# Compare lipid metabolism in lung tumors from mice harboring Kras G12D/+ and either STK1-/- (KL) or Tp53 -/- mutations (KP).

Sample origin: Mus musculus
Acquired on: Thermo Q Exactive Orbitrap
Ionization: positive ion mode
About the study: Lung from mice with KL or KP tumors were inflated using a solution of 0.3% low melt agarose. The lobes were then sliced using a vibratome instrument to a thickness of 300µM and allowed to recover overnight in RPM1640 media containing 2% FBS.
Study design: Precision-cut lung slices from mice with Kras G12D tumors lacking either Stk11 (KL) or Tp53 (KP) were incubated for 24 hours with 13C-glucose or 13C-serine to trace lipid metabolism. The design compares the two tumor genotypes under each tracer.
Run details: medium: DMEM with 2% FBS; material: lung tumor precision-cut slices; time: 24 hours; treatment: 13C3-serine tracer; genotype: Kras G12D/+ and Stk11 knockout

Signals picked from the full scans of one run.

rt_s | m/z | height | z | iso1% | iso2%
624 | 783.495 | 4.0e6 | 1 | 57 | 14
624 | 841.498 | 3.1e6 | 1 | 48 | -
624 | 590.195 | 7.0e5 | 1 | 23 | -
624 | 988.941 | 2.2e6 | 1 | 75 | 27
624 | 756.517 | 2.0e6 | 1 | 43 | -
624 | 754.502 | 9.7e5 | 1 | 57 | -
625 | 547.519 | 1.7e6 | 1 | 41 | 10
625 | 992.739 | 9.7e5 | 1 | 61 | 24
625 | 846.564 | 7.6e5 | 1 | 65 | -
626 | 753.506 | 2.8e6 | - | - | -
626 | 735.495 | 1.5e6 | 1 | 40 | 10
627 | 776.580 | 2.2e6 | 1 | 53 | 15
627 | 810.528 | 1.6e6 | 1 | 48 | -
627 | 730.501 | 8.2e5 | 1 | 54 | -
627 | 535.472 | 5.8e5 | 1 | 26 | -
627 | 540.503 | 5.1e6 | 1 | 31 | 7
627 | 840.575 | 1.5e6 | 1 | 50 | -
627 | 793.500 | 1.4e6 | - | - | -
627 | 729.543 | 1.2e6 | 1 | 33 | -
627 | 622.491 | 8.0e5 | - | - | -
627 | 901.544 | 6.4e5 | 1 | 64 | -
628 | 673.528 | 2.1e6 | 1 | 38 | 9
628 | 745.501 | 6.3e6 | 1 | 46 | 10
628 | 632.465 | 4.1e6 | 1 | 32 | 8
628 | 767.483 | 3.1e6 | 1 | 48 | -
628 | 842.590 | 1.6e6 | - | - | -
628 | 879.499 | 1.2e6 | 1 | 52 | -
628 | 932.767 | 7.1e5 | - | - | -
629 | 874.544 | 5.1e6 | 1 | 46 | -
629 | 857.517 | 4.4e6 | 1 | 44 | -
629 | 621.487 | 1.8e6 | - | - | -
629 | 869.533 | 1.3e6 | 1 | 53 | 13
629 | 725.512 | 1.1e6 | 1 | 35 | -
629 | 599.494 | 9.7e5 | 1 | 21 | -
629 | 685.480 | 5.8e5 | 1 | 41 | -
629 | 715.655 | 7.4e5 | - | - | -
629 | 908.766 | 7.3e5 | - | - | -
629 | 948.559 | 6.3e5 | 1 | 71 | -
630 | 851.522 | 2.8e6 | 1 | 51 | 16
630 | 886.560 | 2.7e6 | 1 | 58 | -
630 | 905.757 | 1.1e6 | 1 | 65 | 23
630 | 833.515 | 8.9e5 | - | - | -
630 | 891.515 | 8.3e5 | 1 | 61 | -
630 | 1247.723 | 5.8e5 | 1 | 72 | 25
631 | 780.516 | 1.7e6 | 1 | 45 | -
631 | 924.560 | 1.7e6 | 1 | 60 | 19
631 | 907.533 | 1.0e6 | 1 | 52 | 17
631 | 642.530 | 8.6e5 | - | - | -
631 | 863.563 | 8.5e5 | - | - | -
631 | 898.544 | 7.0e5 | 1 | 50 | -
631 | 1225.742 | 9.4e5 | 1 | 64 | -
631 | 594.449 | 6.0e5 | 1 | 46 | -
632 | 881.517 | 9.0e5 | 1 | 47 | -
632 | 674.592 | 7.1e5 | - | - | -
632 | 880.570 | 6.3e5 | 1 | 52 | -
632 | 884.542 | 2.5e6 | - | - | -
633 | 668.634 | 4.2e6 | 1 | 46 | 13
633 | 717.467 | 3.6e6 | 1 | 39 | 8
633 | 876.560 | 2.4e6 | 1 | 47 | -
633 | 859.533 | 1.8e6 | - | - | -
633 | 778.523 | 1.3e6 | - | - | -
633 | 673.589 | 1.3e6 | - | - | -
634 | 860.543 | 3.2e6 | 1 | 57 | -
634 | 791.483 | 2.3e6 | 1 | 40 | -
634 | 827.522 | 1.9e6 | 1 | 33 | 11
634 | 671.503 | 1.9e6 | 1 | 43 | -
634 | 804.553 | 1.6e6 | 1 | 46 | -
634 | 845.534 | 7.1e5 | 1 | 47 | -
635 | 769.501 | 6.7e6 | 1 | 52 | -
635 | 809.517 | 2.7e6 | - | - | -
635 | 623.386 | 1.4e6 | 1 | 43 | -
635 | 566.454 | 9.9e5 | 1 | 35 | -
635 | 680.522 | 9.4e5 | 1 | 38 | -
635 | 759.496 | 6.3e6 | 1 | 49 | 11
635 | 826.543 | 1.8e6 | 1 | 50 | -
635 | 843.515 | 1.7e6 | 1 | 55 | -
635 | 831.499 | 6.7e5 | - | - | -
636 | 647.503 | 3.0e6 | 1 | 52 | 11
636 | 817.499 | 2.7e6 | 1 | 45 | -
636 | 794.532 | 2.1e6 | 1 | 36 | -
636 | 720.517 | 1.9e6 | 1 | 47 | -
636 | 561.487 | 1.4e6 | 1 | 41 | -
637 | 819.517 | 1.5e6 | 1 | 53 | -
637 | 719.569 | 6.3e5 | 1 | 45 | -
637 | 661.527 | 6.4e5 | 1 | 32 | -
638 | 711.495 | 3.9e6 | 1 | 36 | 12
638 | 729.506 | 3.4e6 | 1 | 44 | -
638 | 747.516 | 3.2e6 | 1 | 36 | 10
638 | 753.506 | 2.9e6 | 1 | 43 | 8
638 | 735.496 | 1.6e6 | 1 | 43 | -
638 | 764.543 | 9.3e5 | - | - | -
638 | 793.499 | 4.2e6 | 1 | 44 | -
638 | 806.569 | 2.1e6 | 1 | 52 | -
638 | 926.574 | 1.6e6 | - | - | -
638 | 841.642 | 6.1e5 | 1 | 72 | -
638 | 722.473 | 5.8e5 | - | - | -
639 | 784.585 | 1.3e6 | - | - | -
639 | 762.506 | 2.6e6 | 1 | 53 | -
639 | 780.552 | 2.5e6 | 1 | 60 | -
639 | 735.563 | 8.4e5 | 1 | 49 | -
639 | 625.422 | 6.1e5 | 1 | 41 | -
640 | 1492.011 | 1.9e6 | 1 | 95 | 48
640 | 1513.992 | 9.9e5 | 1 | 95 | 81
640 | 592.470 | 9.7e5 | 1 | 39 | -
640 | 844.547 | 6.0e5 | - | - | -
640 | 782.533 | 8.2e5 | - | - | -
641 | 1463.977 | 2.6e6 | 1 | 76 | 52
641 | 1430.835 | 1.5e6 | 1 | 79 | 42
641 | 1459.024 | 8.7e5 | 1 | 86 | 36
641 | 785.588 | 7.1e5 | - | - | -
641 | 759.457 | 6.1e5 | - | - | -
642 | 1441.995 | 6.6e6 | 1 | 92 | 40
642 | 608.464 | 4.2e6 | 1 | 32 | 8
642 | 715.921 | 9.6e5 | 1 | 31 | -
642 | 691.536 | 6.5e5 | - | - | -
642 | 756.552 | 6.4e5 | 1 | 50 | -
642 | 785.510 | 5.1e6 | 1 | 39 | 13
642 | 821.532 | 5.0e6 | 1 | 46 | 13
642 | 1604.026 | 3.5e6 | 1 | 96 | -
642 | 1621.054 | 8.5e5 | 1 | 74 | -
642 | 880.775 | 8.2e5 | 1 | 76 | -
643 | 782.569 | 3.3e6 | 1 | 54 | -
643 | 664.490 | 2.9e6 | 1 | 41 | 12
643 | 778.523 | 1.8e6 | - | - | -
643 | 904.570 | 7.8e5 | - | - | -
643 | 776.543 | 7.0e5 | 1 | 67 | -
643 | 738.509 | 3.7e6 | 1 | 50 | -
643 | 1766.057 | 2.4e6 | 1 | 96 | 51
643 | 605.477 | 2.0e6 | 1 | 47 | -
643 | 952.823 | 1.1e6 | - | - | -
643 | 732.516 | 9.9e5 | - | - | -
644 | 905.514 | 3.8e6 | 1 | 58 | -
644 | 802.596 | 2.5e6 | 1 | 48 | 13
644 | 587.503 | 1.5e6 | 1 | 38 | -
644 | 930.790 | 1.4e6 | 1 | 61 | -
644 | 1783.085 | 6.1e5 | 1 | 101 | 67
644 | 779.522 | 4.7e6 | 1 | 34 | -
644 | 1742.058 | 3.0e6 | 1 | 130 | 72
644 | 750.506 | 3.0e6 | 1 | 48 | -
644 | 761.511 | 1.7e6 | - | - | -
644 | 1580.027 | 1.7e6 | 1 | 94 | -
644 | 874.785 | 1.5e6 | 1 | 56 | 22
644 | 866.590 | 8.6e5 | 1 | 50 | -
644 | 1556.026 | 8.5e5 | 1 | 104 | -
644 | 1769.068 | 6.9e5 | - | - | -
644 | 1670.056 | 6.7e5 | - | - | -
644 | 843.537 | 6.4e5 | - | - | -
645 | 612.592 | 4.8e6 | 1 | 39 | 11
645 | 737.511 | 3.8e6 | - | - | -
645 | 1718.058 | 3.5e6 | 1 | 105 | 61
645 | 1694.058 | 2.2e6 | 1 | 106 | -
645 | 882.518 | 1.7e6 | - | - | -
645 | 764.522 | 1.5e6 | 1 | 51 | -
645 | 773.615 | 6.9e5 | - | - | -
645 | 755.521 | 3.7e6 | 1 | 46 | -
645 | 953.826 | 2.6e6 | 1 | 54 | 33
645 | 773.532 | 2.6e6 | - | - | -
645 | 790.559 | 2.0e6 | 1 | 59 | -
645 | 857.514 | 1.9e6 | 1 | 48 | -
645 | 555.292 | 1.8e6 | 1 | 23 | -
645 | 888.575 | 1.6e6 | 1 | 57 | -
645 | 853.538 | 1.5e6 | 1 | 69 | -
645 | 634.480 | 1.3e6 | 1 | 52 | -
645 | 815.563 | 1.2e6 | - | - | -
645 | 758.569 | 1.2e6 | 1 | 52 | -
645 | 1735.084 | 8.2e5 | 1 | 116 | 56
645 | 864.575 | 8.0e5 | - | - | -
645 | 641.517 | 7.2e5 | - | - | -
645 | 583.508 | 7.1e5 | 1 | 46 | -
646 | 950.816 | 3.6e6 | 1 | 67 | -
646 | 818.532 | 3.2e6 | 1 | 56 | -
646 | 877.795 | 1.6e6 | 1 | 69 | 24
646 | 840.575 | 1.3e6 | - | - | -
646 | 808.585 | 1.2e6 | 1 | 60 | -
646 | 688.490 | 1.1e6 | 1 | 58 | -
646 | 690.529 | 8.7e5 | - | - | -
646 | 871.548 | 7.5e5 | 1 | 67 | -
646 | 714.506 | 7.3e5 | 1 | 60 | -
646 | 886.821 | 6.4e5 | 1 | 70 | -
646 | 881.514 | 3.6e6 | - | - | -
646 | 602.512 | 2.4e6 | - | - | -
646 | 865.795 | 1.1e6 | - | - | -
646 | 767.595 | 8.3e5 | 1 | 56 | -
647 | 804.540 | 1.9e6 | - | - | -
647 | 640.514 | 1.5e6 | - | - | -
647 | 734.496 | 1.1e6 | - | - | -
647 | 1671.064 | 9.0e5 | 1 | 97 | -
647 | 692.545 | 6.6e5 | - | - | -
647 | 848.544 | 6.4e5 | - | - | -
647 | 647.422 | 5.0e6 | 1 | 48 | 12
647 | 794.532 | 4.0e6 | - | - | -
647 | 770.532 | 3.8e6 | 1 | 51 | -
647 | 512.467 | 3.6e6 | 1 | 35 | -
647 | 1654.040 | 2.3e6 | 1 | 111 | -
647 | 579.508 | 1.5e6 | 1 | 47 | -
647 | 892.568 | 1.0e6 | 1 | 74 | -
647 | 740.521 | 9.6e5 | - | - | -
647 | 1678.042 | 9.0e5 | 1 | 105 | 78
647 | 833.473 | 8.2e5 | - | - | -
647 | 1184.770 | 7.5e5 | - | - | -
647 | 682.459 | 7.3e5 | 1 | 38 | -
647 | 1243.752 | 7.1e5 | 1 | 78 | -
648 | 817.498 | 4.8e6 | 1 | 50 | -
648 | 808.512 | 4.2e6 | 1 | 58 | -
648 | 1590.025 | 3.4e6 | 1 | 96 | 57
648 | 1630.042 | 2.6e6 | 1 | 100 | -
648 | 665.432 | 1.7e6 | 1 | 67 | -
648 | 829.539 | 1.0e6 | - | - | -
648 | 687.543 | 9.8e5 | 1 | 46 | -
648 | 931.842 | 7.1e5 | - | - | -
648 | 989.694 | 6.4e5 | 1 | 77 | -
648 | 824.543 | 9.2e5 | 1 | 59 | -
648 | 1647.068 | 6.7e5 | 1 | 68 | -
648 | 1623.068 | 6.1e5 | 1 | 144 | -
649 | 811.521 | 3.9e6 | - | - | -
649 | 1606.041 | 3.4e6 | 1 | 106 | 70
649 | 1559.053 | 3.2e6 | 1 | 101 | 53
649 | 704.512 | 2.7e6 | 1 | 24 | -
649 | 537.487 | 2.5e6 | 1 | 46 | -
649 | 1583.048 | 2.3e6 | 1 | 73 | 39
649 | 909.548 | 1.7e6 | 1 | 53 | -
649 | 850.596 | 1.5e6 | 1 | 70 | -
649 | 1473.016 | 1.4e6 | 1 | 83 | 22
649 | 1564.007 | 1.3e6 | 1 | 93 | -
649 | 1468.011 | 1.0e6 | 1 | 69 | -
649 | 869.573 | 7.8e5 | - | - | -
649 | 844.569 | 6.9e5 | 1 | 51 | -
649 | 1566.025 | 4.8e6 | 1 | 109 | 59
649 | 926.575 | 3.1e6 | 1 | 58 | -
649 | 826.559 | 1.4e6 | 1 | 52 | -
649 | 1582.040 | 1.3e6 | - | - | -
649 | 778.558 | 8.6e5 | - | - | -
649 | 965.695 | 7.7e5 | 1 | 67 | -
650 | 809.543 | 2.9e6 | 1 | 49 | -
650 | 794.502 | 1.6e6 | - | - | -
650 | 729.506 | 1.6e6 | 1 | 68 | -
650 | 850.558 | 6.3e5 | - | - | -
650 | 792.516 | 1.9e6 | 1 | 52 | -
650 | 868.569 | 1.2e6 | - | - | -
650 | 711.495 | 1.1e6 | - | - | -
650 | 738.564 | 7.0e5 | - | - | -
650 | 1558.032 | 6.9e5 | - | - | -
650 | 631.493 | 6.7e5 | - | - | -
651 | 1511.054 | 5.4e6 | 1 | 79 | 49
651 | 1535.053 | 4.0e6 | 1 | 88 | 50
651 | 801.583 | 3.4e6 | - | - | -
651 | 1516.007 | 2.8e6 | 1 | 89 | -
651 | 1656.054 | 2.1e6 | 1 | 67 | 45
651 | 1449.016 | 1.3e6 | 1 | 102 | -
651 | 828.538 | 9.9e5 | - | - | -
651 | 1539.025 | 8.5e5 | - | - | -
651 | 754.508 | 7.8e5 | - | - | -
651 | 1681.061 | 6.7e5 | - | - | -
651 | 687.495 | 6.2e5 | - | - | -
651 | 1632.056 | 4.6e6 | 1 | 77 | 45
651 | 1540.007 | 1.6e6 | 1 | 123 | -
651 | 1649.082 | 1.1e6 | 1 | 67 | 46
651 | 753.506 | 8.8e5 | - | - | -
651 | 706.538 | 5.9e5 | - | - | -
652 | 793.498 | 3.2e6 | - | - | -
652 | 538.483 | 1.5e6 | - | - | -
652 | 1354.976 | 9.3e5 | 1 | 58 | -
652 | 762.547 | 7.7e5 | - | - | -
652 | 1552.052 | 6.6e5 | 1 | 111 | -
652 | 806.532 | 2.6e6 | 1 | 61 | 22
652 | 842.590 | 2.1e6 | 1 | 47 | -
652 | 827.664 | 8.8e5 | - | - | -
652 | 785.473 | 8.4e5 | 1 | 61 | -
652 | 751.529 | 5.8e5 | - | - | -
653 | 826.595 | 3.2e6 | - | - | -
653 | 768.517 | 2.4e6 | 1 | 45 | -
653 | 744.517 | 1.4e6 | 1 | 54 | -
653 | 1527.048 | 1.3e6 | 1 | 83 | 50
653 | 510.488 | 1.2e6 | 1 | 37 | -
653 | 810.518 | 1.1e6 | - | - | -
654 | 785.543 | 4.1e6 | 1 | 62 | 19
654 | 849.584 | 1.8e6 | - | - | -
654 | 910.580 | 1.3e6 | 1 | 71 | -
654 | 1515.027 | 6.4e5 | - | - | -
654 | 539.487 | 6.4e5 | - | - | -
654 | 760.512 | 2.5e6 | - | - | -
654 | 761.543 | 1.8e6 | - | - | -
654 | 907.531 | 1.4e6 | 1 | 50 | -
655 | 800.522 | 2.8e6 | 1 | 46 | -
655 | 763.522 | 2.3e6 | - | - | -
655 | 827.599 | 1.3e6 | - | - | -
655 | 566.418 | 1.3e6 | - | - | -
655 | 1209.746 | 1.3e6 | 1 | 51 | -
655 | 666.530 | 9.9e5 | - | - | -
655 | 984.895 | 5.9e5 | - | - | -
655 | 784.512 | 5.3e6 | - | - | -
655 | 848.580 | 3.2e6 | - | - | -
655 | 690.506 | 2.6e6 | 1 | 60 | -
655 | 758.533 | 2.2e6 | 1 | 51 | -
655 | 862.625 | 1.2e6 | 1 | 46 | -
655 | 1244.785 | 1.1e6 | 1 | 74 | 30
655 | 860.609 | 7.3e5 | - | - | -
656 | 782.531 | 2.8e6 | 1 | 65 | -
656 | 905.757 | 6.2e5 | - | - | -
656 | 649.519 | 6.6e6 | 1 | 46 | 10
656 | 821.532 | 2.4e6 | 1 | 48 | -
656 | 753.544 | 1.7e6 | 1 | 43 | -
656 | 735.516 | 1.6e6 | 1 | 51 | -
656 | 1249.738 | 1.3e6 | 1 | 88 | 25
656 | 1024.677 | 1.3e6 | 1 | 69 | 23
656 | 715.509 | 1.3e6 | - | - | -
656 | 930.819 | 9.5e5 | - | - | -
656 | 760.584 | 6.0e5 | - | - | -
657 | 634.480 | 4.8e6 | 1 | 37 | 8
657 | 862.552 | 3.4e6 | 1 | 32 | 13
657 | 757.574 | 2.6e6 | - | - | -
657 | 752.543 | 2.1e6 | - | - | -
657 | 837.538 | 7.8e5 | - | - | -
657 | 835.558 | 6.5e5 | - | - | -
657 | 1545.045 | 1.9e6 | 1 | 77 | 68
657 | 1569.043 | 9.9e5 | - | - | -
657 | 862.785 | 9.4e5 | - | - | -
657 | 866.799 | 6.7e5 | - | - | -
657 | 1593.042 | 6.1e5 | - | - | -
658 | 879.578 | 3.6e6 | 1 | 58 | 11
658 | 714.505 | 2.5e6 | - | - | -
658 | 777.526 | 2.0e6 | - | - | -
658 | 731.521 | 1.8e6 | 1 | 48 | -
658 | 911.564 | 1.1e6 | - | - | -
658 | 512.504 | 7.6e5 | - | - | -
658 | 902.807 | 5.8e6 | - | - | -
658 | 679.706 | 5.3e6 | 1 | 44 | 12
658 | 819.514 | 3.7e6 | 1 | 46 | -
658 | 713.511 | 2.8e6 | - | - | -
658 | 1570.055 | 2.0e6 | 1 | 109 | 51
658 | 749.532 | 1.9e6 | 1 | 56 | -
658 | 754.501 | 8.9e5 | 1 | 48 | -
658 | 990.957 | 6.9e5 | 1 | 59 | -
659 | 800.580 | 5.8e6 | - | - | -
659 | 834.527 | 1.7e6 | - | - | -
659 | 705.554 | 1.6e6 | 1 | 53 | -
659 | 1594.056 | 1.4e6 | 1 | 88 | 43
659 | 828.559 | 9.2e5 | 1 | 57 | 90
659 | 1659.075 | 7.0e5 | - | - | -
659 | 1499.032 | 6.0e5 | 1 | 95 | -
659 | 671.562 | 5.9e5 | - | - | -
659 | 1475.031 | 3.9e6 | 1 | 101 | 47
659 | 928.590 | 1.9e6 | - | - | -
659 | 811.559 | 1.4e6 | 1 | 56 | -
659 | 914.574 | 9.8e5 | 1 | 68 | -
659 | 897.548 | 6.9e5 | 1 | 65 | -
659 | 795.536 | 6.7e5 | - | - | -
659 | 935.683 | 5.9e5 | 1 | 73 | -
660 | 1425.016 | 1.8e6 | 1 | 78 | 50
660 | 764.524 | 1.2e6 | 1 | 41 | -
660 | 891.535 | 1.1e6 | - | - | -
660 | 802.585 | 7.9e5 | - | - | -
660 | 787.559 | 7.4e5 | - | - | -
660 | 886.580 | 4.6e6 | 1 | 47 | -
660 | 1451.032 | 4.0e6 | 1 | 89 | 41
660 | 810.528 | 3.2e6 | 1 | 68 | -
660 | 1449.015 | 8.1e5 | - | - | -
660 | 764.578 | 7.4e5 | - | - | -
660 | 802.520 | 7.3e5 | - | - | -
660 | 746.512 | 6.5e5 | - | - | -
661 | 890.574 | 2.8e6 | - | - | -
661 | 973.700 | 5.8e5 | - | - | -
661 | 613.518 | 5.0e6 | 1 | 43 | 9
661 | 873.548 | 2.5e6 | 1 | 40 | 15
661 | 1458.038 | 1.3e6 | 1 | 75 | 48
661 | 716.462 | 8.5e5 | 1 | 28 | -
661 | 912.595 | 6.8e5 | - | - | -
661 | 686.511 | 6.5e5 | 1 | 39 | -
661 | 837.642 | 5.8e5 | 1 | 74 | -
661 | 892.540 | 5.8e5 | - | - | -
661 | 1430.022 | 5.7e5 | 1 | 82 | -
662 | 855.652 | 4.6e6 | 1 | 52 | 13
662 | 664.491 | 6.6e5 | - | - | -
662 | 1406.022 | 6.5e5 | 1 | 77 | -
662 | 849.548 | 5.8e5 | - | - | -
662 | 891.577 | 1.3e6 | 1 | 36 | -
662 | 832.548 | 8.4e5 | - | - | -
662 | 784.549 | 7.9e5 | - | - | -
662 | 719.569 | 7.4e5 | - | - | -
663 | 561.524 | 8.0e5 | - | - | -
663 | 825.647 | 2.0e6 | 1 | 52 | -
663 | 696.474 | 1.9e6 | 1 | 46 | -
663 | 1081.699 | 1.8e6 | 1 | 49 | -
663 | 862.579 | 1.5e6 | - | - | -
663 | 1568.063 | 1.2e6 | 1 | 84 | -
663 | 867.536 | 1.1e6 | 1 | 48 | -
663 | 1592.063 | 8.7e5 | 1 | 76 | -
664 | 745.498 | 5.0e6 | 1 | 43 | -
664 | 1065.704 | 1.6e6 | - | - | -
664 | 636.459 | 1.0e6 | 1 | 33 | -
664 | 949.700 | 9.9e5 | 1 | 90 | -
664 | 731.738 | 9.6e5 | 1 | 52 | -
664 | 1496.041 | 8.8e5 | 1 | 119 | -
664 | 876.576 | 8.6e5 | 1 | 62 | -
664 | 618.227 | 7.6e5 | - | - | -
664 | 1468.007 | 7.0e5 | 1 | 96 | -
664 | 640.514 | 6.7e5 | - | - | -
664 | 1464.057 | 6.5e5 | - | - | -
664 | 1455.024 | 6.1e5 | - | - | -
665 | 1446.026 | 4.3e6 | 1 | 81 | 40
